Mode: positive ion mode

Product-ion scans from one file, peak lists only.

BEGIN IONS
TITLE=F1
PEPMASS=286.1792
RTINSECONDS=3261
286.179 100
END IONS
